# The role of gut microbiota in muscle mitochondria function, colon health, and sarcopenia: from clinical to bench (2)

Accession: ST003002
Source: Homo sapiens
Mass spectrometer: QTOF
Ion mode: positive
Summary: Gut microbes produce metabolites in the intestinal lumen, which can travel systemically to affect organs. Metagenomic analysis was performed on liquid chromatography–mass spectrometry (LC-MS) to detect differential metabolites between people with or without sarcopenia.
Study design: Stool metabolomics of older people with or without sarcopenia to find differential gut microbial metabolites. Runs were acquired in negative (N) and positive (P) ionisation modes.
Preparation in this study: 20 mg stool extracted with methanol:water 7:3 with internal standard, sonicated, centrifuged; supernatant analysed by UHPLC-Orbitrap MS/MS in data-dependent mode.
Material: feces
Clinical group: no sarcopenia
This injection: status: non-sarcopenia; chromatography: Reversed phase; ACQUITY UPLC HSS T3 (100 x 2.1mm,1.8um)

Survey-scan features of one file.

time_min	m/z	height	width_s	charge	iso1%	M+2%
0.14	158.964	2.9e2	17	-	-	-
0.16	130.159	3.1e2	7	-	-	-
0.45	959.960	2.8e2	11	-	-	-
0.51	130.159	4.0e2	6	-	-	-
0.66	158.963	3.7e2	11	-	-	-
0.66	959.960	3.3e2	4	-	-	-
0.68	112.896	1.1e3	2	-	-	-
0.68	285.893	1.0e3	1	-	-	-
0.68	212.842	8.7e2	2	-	-	-
0.68	207.050	8.1e2	1	-	-	-
0.68	458.930	7.2e2	2	-	-	-
0.68	465.010	5.4e2	2	-	-	-
0.69	474.905	1.6e3	2	-	-	-
0.69	237.891	8.8e2	3	-	-	-
0.69	476.902	6.3e2	2	-	-	-
0.69	300.945	6.0e2	2	-	-	-
0.69	403.004	5.9e2	2	-	-	-
0.69	365.859	5.7e2	2	-	-	-
0.70	318.918	1.0e3	2	-	-	-
0.70	572.880	1.0e3	2	-	-	-
0.70	514.871	8.8e2	2	-	-	-
0.70	416.894	6.9e2	2	-	-	-
0.70	496.899	6.0e2	2	-	-	-
0.70	336.892	5.9e2	2	-	-	-
0.70	531.821	4.6e2	2	-	-	-
0.70	308.849	4.3e2	2	-	-	-
0.70	420.976	4.0e2	2	-	-	-
0.71	432.868	8.4e2	2	-	-	-
0.71	614.930	4.8e2	2	-	-	-
0.71	209.009	9.9e2	3	-	-	-
0.72	225.023	8.8e2	3	-	-	-
0.73	302.243	1.0e3	2	-	-	-
0.74	226.867	1.5e3	3	-	-	-
0.75	214.059	1.5e3	2	-	-	-
0.75	95.061	9.0e2	2	-	-	-
0.75	188.911	7.9e2	2	-	-	-
0.75	238.154	7.1e2	2	-	-	-
0.76	223.972	5.2e2	2	-	-	-
0.77	140.995	1.2e3	3	-	-	-
0.77	252.015	1.1e3	2	-	-	-
0.77	261.928	7.3e2	2	-	-	-
0.77	197.990	5.6e2	2	-	-	-
0.77	237.003	5.3e2	2	-	-	-
0.79	179.983	9.3e2	2	-	-	-
0.79	138.939	8.6e2	2	-	-	-
0.79	334.892	7.5e2	2	-	-	-
0.79	236.008	3.9e2	2	-	-	-
0.79	327.197	3.4e2	2	-	-	-
0.80	193.998	1.1e3	3	-	-	-
0.80	184.073	7.3e2	5	-	-	-
0.80	191.983	5.7e2	2	-	-	-
0.80	205.998	1.6e3	2	-	-	-
0.80	279.998	1.4e3	2	-	-	-
0.80	326.203	7.6e2	2	-	-	-
0.80	107.127	4.5e2	2	-	-	-
0.81	213.124	1.3e3	2	-	-	-
0.81	168.042	1.1e3	2	-	-	-
0.81	249.144	8.3e2	3	-	-	-
0.81	148.133	7.5e2	3	-	-	-
0.81	116.107	6.3e2	2	-	-	-
0.81	183.113	5.7e2	2	-	-	-
0.82	171.149	1.6e3	2	-	-	-
0.82	246.181	1.4e3	2	-	-	-
0.82	123.092	9.1e2	2	-	-	-
0.82	135.092	6.9e2	3	-	-	-
0.82	153.102	6.8e2	3	-	-	-
0.82	152.069	5.8e2	3	-	-	-
0.82	167.118	5.0e2	3	-	-	-
0.82	242.042	4.6e2	3	-	-	-
0.82	197.128	4.1e2	3	-	-	-
0.83	256.082	1.2e3	2	-	-	-
0.83	154.097	1.2e3	4	-	-	-
0.83	308.226	1.1e3	2	-	-	-
0.83	149.107	1.0e3	3	-	-	-
0.83	138.055	7.9e2	2	-	-	-
0.83	102.057	5.9e2	3	-	-	-
0.84	137.071	1.6e3	3	-	-	-
0.84	55.055	1.3e3	4	-	-	-
0.84	171.076	1.1e3	3	-	-	-
0.84	116.071	9.6e2	3	-	-	-
0.84	84.045	9.4e2	3	-	-	-
0.84	148.061	9.1e2	2	-	-	-
0.84	139.050	8.2e2	2	-	-	-
0.84	83.050	8.1e2	3	-	-	-
0.84	227.139	7.9e2	5	-	-	-
0.84	189.124	7.9e2	4	-	-	-
0.84	217.129	4.9e2	2	-	-	-
0.84	276.119	4.7e2	2	-	-	-
0.84	98.097	3.9e2	3	-	-	-
0.84	69.034	3.5e2	2	-	-	-
0.85	137.108	6.7e2	3	-	-	-
0.85	423.147	5.7e2	3	-	-	-
0.85	188.128	1.2e3	2	-	-	-
0.85	203.140	1.2e3	2	-	-	-
0.85	246.109	8.1e2	2	-	-	-
0.85	212.140	6.3e2	2	-	-	-
0.85	175.144	4.9e2	5	-	-	-
0.85	85.029	4.4e2	3	-	-	-
0.85	212.101	3.9e2	2	-	-	-
0.85	253.155	3.2e2	2	-	-	-
0.86	168.113	1.3e3	3	-	-	-
0.86	162.112	6.4e2	3	-	-	-
0.86	182.081	6.2e2	3	-	-	-
0.86	195.113	4.9e2	3	-	-	-
0.87	198.160	4.1e2	4	-	-	-
0.87	279.085	3.1e2	4	-	-	-
0.88	170.058	1.6e3	2	-	-	-
0.88	277.068	1.1e3	2	-	-	-
0.88	378.199	7.2e2	2	-	-	-
0.88	166.084	5.5e2	2	-	-	-
0.89	130.012	1.2e3	6	-	-	-
0.89	381.037	1.2e3	2	-	-	-
0.89	91.005	1.2e3	7	-	-	-
0.89	82.997	7.8e2	5	-	-	-
0.89	83.493	7.2e2	5	-	-	-
0.89	203.088	6.8e2	2	-	-	-
0.89	116.977	6.7e2	4	-	-	-
0.89	303.155	6.7e2	4	-	-	-
0.89	397.014	6.6e2	2	-	-	-
0.89	122.500	5.6e2	5	-	-	-
0.89	319.001	5.5e2	3	-	-	-
0.89	259.249	5.4e2	2	-	-	-
0.89	74.479	4.9e2	5	-	-	-
0.89	198.967	3.0e2	3	-	-	-
0.90	200.175	1.5e3	3	-	-	-
0.90	129.514	1.1e3	6	-	-	-
0.90	90.507	1.0e3	5	-	-	-
0.90	258.994	9.9e2	12	-	-	-
0.90	103.123	8.5e2	3	-	-	-
0.90	200.151	8.3e2	2	-	-	-
0.90	83.061	8.1e2	3	-	-	-
0.90	87.100	7.0e2	6	-	-	-
0.90	243.017	6.2e2	3	-	-	-
0.90	117.102	5.5e2	2	-	-	-
0.90	126.103	5.3e2	3	-	-	-
0.90	170.129	5.3e2	2	-	-	-
0.90	274.967	4.7e2	3	-	-	-
0.90	333.017	4.4e2	4	-	-	-
0.90	180.981	4.2e2	10	-	-	-
0.90	122.002	3.6e2	4	-	-	-
0.90	74.983	7.3e2	5	-	-	-
0.90	81.991	5.1e2	6	-	-	-
0.90	196.957	2.9e2	3	-	-	-
0.91	137.046	1.0e3	8	-	-	-
0.91	276.981	7.7e2	7	-	-	-
0.91	185.165	6.2e2	3	-	-	-
0.91	328.188	2.9e2	2	-	-	-
0.92	194.962	5.5e2	13	-	-	-
0.92	109.076	5.1e2	8	-	-	-
0.92	190.097	4.2e2	2	-	-	-
0.92	263.150	3.5e2	2	-	-	-
0.92	91.481	3.4e2	3	-	-	-
0.93	203.130	1.4e3	3	-	-	-
0.93	229.155	1.1e3	4	-	-	-
0.93	225.123	7.0e2	3	-	-	-
0.93	204.125	3.4e2	2	-	-	-
0.94	152.071	1.6e3	3	-	-	-
0.94	87.044	1.5e3	4	-	-	-
0.94	243.135	1.1e3	3	-	-	-
0.94	236.176	7.3e2	2	-	-	-
0.94	242.000	6.1e2	5	-	-	-
0.94	273.145	4.1e2	4	-	-	-
0.94	159.149	3.9e2	2	-	-	-
0.94	306.974	3.8e2	6	-	-	-
0.94	289.150	3.6e2	2	-	-	-
0.94	150.059	3.2e2	3	-	-	-
0.95	242.161	1.2e3	2	-	-	-
0.95	143.118	1.1e3	2	-	-	-
0.95	229.129	9.1e2	3	-	-	-
0.95	257.978	9.0e2	9	-	-	-
0.95	214.945	7.4e2	10	-	-	-
0.95	98.993	7.0e2	12	-	-	-
0.95	255.218	6.5e2	3	-	-	-
0.95	255.134	6.2e2	3	-	-	-
0.95	114.067	5.6e2	6	-	-	-
0.95	204.088	3.2e2	2	-	-	-
0.95	162.113	3.2e2	3	-	-	-
0.95	255.098	1.4e3	3	-	-	-
0.95	292.959	1.1e3	12	-	-	-
0.95	148.133	1.0e3	3	-	-	-
0.95	399.144	7.4e2	2	-	-	-
0.95	238.154	5.9e2	6	-	-	-
0.95	219.133	5.6e2	3	-	-	-
0.95	165.103	4.9e2	4	-	-	-
0.95	233.149	4.4e2	2	-	-	-
0.95	260.195	3.5e2	4	-	-	-
0.96	140.071	1.4e3	2	-	-	-
0.96	114.091	1.2e3	3	-	-	-
0.96	116.107	7.0e2	3	-	-	-
0.96	239.139	5.3e2	7	-	-	-
0.96	206.165	5.0e2	2	-	-	-
0.96	127.086	3.2e2	2	-	-	-
0.97	153.102	1.5e3	3	-	-	-
0.97	104.070	6.8e2	4	-	-	-
0.97	98.497	4.4e2	11	-	-	-
0.97	179.964	4.3e2	11	-	-	-
0.97	130.050	4.3e2	6	-	-	-
0.98	182.165	9.4e2	4	-	-	-
0.98	357.224	8.8e2	3	-	-	-
0.98	329.988	8.3e2	9	-	-	-
0.98	201.159	7.1e2	2	-	-	-
0.98	270.976	4.0e2	8	-	-	-
0.98	289.930	2.7e2	3	-	-	-
0.99	55.055	1.3e3	4	-	-	-
0.99	105.982	8.8e2	9	-	-	-
0.99	209.964	7.0e2	11	-	-	-
0.99	125.071	5.4e2	2	-	-	-
0.99	259.140	4.1e2	4	-	-	-
1.00	144.988	7.9e2	7	-	-	-
1.00	65.994	7.2e2	12	-	-	-
1.00	83.050	6.9e2	3	-	-	-
1.00	182.116	4.7e2	2	-	-	-
1.00	122.072	1.6e3	3	-	-	-
1.00	265.111	1.5e3	3	-	-	-
1.00	61.012	1.0e3	13	-	-	-
1.00	144.049	5.0e2	3	-	-	-
1.00	51.477	5.0e2	12	-	-	-
1.00	217.145	3.2e2	2	-	-	-
1.01	150.951	4.6e2	7	-	-	-
1.01	333.017	2.9e2	5	-	-	-
1.02	117.056	4.0e2	2	-	-	-
1.03	69.070	8.9e2	4	-	-	-
1.03	109.076	7.7e2	3	-	-	-
1.03	197.128	7.4e2	16	-	-	-
1.04	175.144	1.5e3	3	-	-	-
1.04	315.274	4.0e2	4	-	-	-
1.05	138.000	3.9e2	11	-	-	-
1.05	152.071	3.2e2	2	-	-	-
1.05	99.092	6.2e2	2	-	-	-
1.07	187.144	4.5e2	2	-	-	-
1.08	126.055	8.8e2	4	-	-	-
1.08	112.050	7.2e2	3	-	-	-
1.08	205.118	5.5e2	4	-	-	-
1.09	187.180	9.9e2	4	-	-	-
1.10	100.076	1.4e3	5	-	-	-
1.10	185.129	9.5e2	5	-	-	-
1.10	166.087	4.8e2	8	-	-	-
1.10	118.086	9.1e2	7	-	-	-
1.10	96.044	7.9e2	4	-	-	-
1.10	125.107	6.5e2	4	-	-	-
1.10	122.096	5.3e2	6	-	-	-
1.11	186.087	8.2e2	4	-	-	-
1.11	175.108	7.6e2	4	-	-	-
1.11	200.175	4.8e2	2	-	-	-
1.11	113.108	4.2e2	4	-	-	-
1.11	129.104	4.1e2	4	-	-	-
1.12	133.032	1.3e3	2	-	-	-
1.12	104.053	1.0e3	2	-	-	-
1.12	158.092	8.5e2	3	-	-	-
1.12	332.180	6.5e2	2	-	-	-
1.12	201.124	5.0e2	5	-	-	-
1.12	232.129	4.6e2	4	-	-	-
1.12	207.113	4.1e2	6	-	-	-
1.12	56.050	4.1e2	2	-	-	-
1.12	308.197	3.6e2	3	-	-	-
1.13	253.155	1.5e3	4	-	-	-
1.13	152.057	1.5e3	3	-	-	-
1.13	211.118	1.3e3	2	-	-	-
1.13	215.138	1.2e3	6	-	-	-
1.13	168.065	1.0e3	3	-	-	-
1.13	119.035	9.9e2	3	-	-	-
1.13	255.134	9.7e2	4	-	-	-
1.13	245.186	9.4e2	2	-	-	-
1.13	198.076	9.4e2	6	-	-	-
1.13	160.109	9.1e2	2	-	-	-
1.13	260.160	7.9e2	3	-	-	-
1.13	156.077	6.9e2	2	-	-	-
1.13	174.113	6.9e2	2	-	-	-
1.13	492.248	6.7e2	7	-	-	-
1.13	285.151	6.4e2	3	-	-	-
1.13	290.136	6.3e2	3	-	-	-
1.13	187.108	6.3e2	2	-	-	-
1.13	97.029	6.1e2	14	-	-	-
1.13	294.181	6.1e2	3	-	-	-
1.13	246.144	6.1e2	5	-	-	-
1.13	441.133	5.9e2	3	-	-	-
1.13	184.144	5.9e2	4	-	-	-
1.13	170.082	5.7e2	3	-	-	-
1.13	242.112	5.7e2	3	-	-	-
1.13	80.050	5.4e2	3	-	-	-
1.13	389.240	5.4e2	4	-	-	-
1.13	239.140	5.3e2	4	-	-	-
1.13	252.171	5.2e2	6	-	-	-
1.13	238.155	5.2e2	3	-	-	-
1.13	582.238	5.2e2	2	-	-	-
1.13	94.041	5.0e2	6	-	-	-
1.13	214.118	5.0e2	23	-	-	-
1.13	128.071	5.0e2	4	-	-	-
1.13	273.146	4.7e2	2	-	-	-
1.13	200.128	4.6e2	3	-	-	-
1.13	237.124	4.6e2	10	-	-	-
1.13	260.122	4.5e2	2	-	-	-
1.13	114.066	4.3e2	4	-	-	-
1.13	152.070	4.1e2	3	-	-	-
1.13	194.083	4.0e2	2	-	-	-
1.13	190.107	3.9e2	4	-	-	-
1.13	302.135	3.5e2	2	-	-	-
1.13	271.167	3.5e2	3	-	-	-
1.13	317.218	3.4e2	4	-	-	-
1.13	126.066	3.3e2	2	-	-	-
1.13	299.161	3.1e2	3	-	-	-
1.13	315.159	2.6e2	3	-	-	-
1.13	370.206	2.3e2	2	-	-	-
1.14	69.070	1.6e3	8	-	-	-
1.14	159.028	1.4e3	3	-	-	-
1.14	265.112	1.3e3	3	-	-	-
1.14	425.161	1.2e3	3	-	-	-
1.14	375.190	1.1e3	3	-	-	-
1.14	246.181	9.6e2	4	-	-	-
1.14	241.155	8.8e2	5	-	-	-
1.14	116.071	7.8e2	6	-	-	-
1.14	269.156	7.0e2	4	-	-	-
1.14	110.035	6.8e2	3	-	-	-
1.14	210.113	6.8e2	5	-	-	-
1.14	274.138	6.6e2	3	-	-	-
1.14	123.044	6.4e2	3	-	-	-
1.14	184.097	6.2e2	5	-	-	-
1.14	335.130	6.2e2	2	-	-	-
1.14	277.068	5.8e2	4	-	-	-
1.14	241.124	5.7e2	6	-	-	-
1.14	157.133	5.6e2	12	-	-	-
1.14	263.111	5.3e2	4	-	-	-
1.14	217.117	5.2e2	3	-	-	-
1.14	262.153	5.2e2	4	-	-	-
1.14	532.258	5.1e2	2	-	-	-
1.14	221.098	4.9e2	8	-	-	-
1.14	258.107	4.8e2	2	-	-	-
1.14	348.175	4.6e2	3	-	-	-
1.14	418.191	4.6e2	4	-	-	-
1.14	258.143	4.5e2	3	-	-	-
1.14	259.165	4.4e2	2	-	-	-
1.14	167.081	4.4e2	2	-	-	-
1.14	383.154	3.8e2	3	-	-	-
1.14	270.097	3.8e2	3	-	-	-
1.14	171.113	3.8e2	4	-	-	-
1.14	257.149	3.7e2	3	-	-	-
1.14	193.133	3.6e2	4	-	-	-
1.14	290.168	3.0e2	2	-	-	-
1.15	122.072	1.3e3	3	-	-	-
1.15	289.140	1.3e3	2	-	-	-
1.15	261.094	1.1e3	4	-	-	-
1.15	267.134	9.9e2	4	-	-	-
1.15	130.050	8.6e2	4	-	-	-
1.15	85.029	6.8e2	4	-	-	-
1.15	213.124	6.4e2	8	-	-	-
1.15	220.060	6.2e2	3	-	-	-
1.15	172.107	6.0e2	2	-	-	-
1.15	102.055	5.1e2	12	-	-	-
1.15	184.107	4.7e2	6	-	-	-
1.15	198.114	3.9e2	4	-	-	-
1.15	240.123	3.8e2	5	-	-	-
1.15	104.070	3.3e2	2	-	-	-
1.15	84.045	1.3e3	9	-	-	-
1.15	87.044	1.1e3	3	-	-	-
1.15	229.119	8.9e2	6	-	-	-
1.15	337.147	7.5e2	2	-	-	-
1.15	181.103	6.1e2	2	-	-	-
1.15	296.100	5.4e2	6	-	-	-
1.15	297.145	5.1e2	6	-	-	-
1.15	197.092	4.8e2	3	-	-	-
1.15	311.123	3.9e2	3	-	-	-
1.15	324.096	3.0e2	2	-	-	-
1.16	247.129	1.4e3	4	-	-	-
1.16	237.086	1.0e3	2	-	-	-
1.16	276.155	3.6e2	10	-	-	-
1.17	192.962	1.3e3	8	-	-	-
1.17	211.144	7.0e2	7	-	-	-
1.17	77.039	6.6e2	4	-	-	-
1.17	180.979	4.0e2	3	-	-	-
1.18	143.020	2.9e2	2	-	-	-
1.19	181.132	8.3e2	7	-	-	-
1.19	444.281	8.1e2	5	-	-	-
1.19	74.061	8.0e2	5	-	-	-
1.19	272.123	7.8e2	3	-	-	-
1.19	187.064	4.9e2	4	-	-	-
1.19	126.022	2.7e2	4	-	-	-
1.20	305.056	4.8e2	2	-	-	-
1.20	301.148	3.5e2	7	-	-	-
1.20	308.083	3.4e2	2	-	-	-
1.20	188.091	2.6e2	2	-	-	-
1.20	230.070	1.5e3	3	-	-	-
1.20	202.144	1.1e3	7	-	-	-
1.20	266.186	8.7e2	5	-	-	-
1.20	268.026	3.6e2	3	-	-	-
1.21	271.139	5.1e2	4	-	-	-
1.21	158.081	4.3e2	3	-	-	-
1.21	340.197	3.4e2	3	-	-	-
1.22	180.066	1.4e3	3	-	-	-
1.22	198.122	6.6e2	4	-	-	-
1.22	110.072	4.1e2	9	-	-	-
1.22	186.077	3.6e2	4	-	-	-
1.22	241.120	3.5e2	6	-	-	-
1.22	361.244	2.7e2	8	-	-	-
1.23	187.155	1.1e3	4	-	-	-
1.23	286.139	7.1e2	11	-	-	-
1.23	269.151	5.0e2	7	-	-	-
1.23	265.117	4.2e2	6	-	-	-
1.23	275.160	4.0e2	3	-	-	-
1.24	283.187	1.2e3	3	-	-	-
1.24	239.022	6.1e2	6	-	-	-
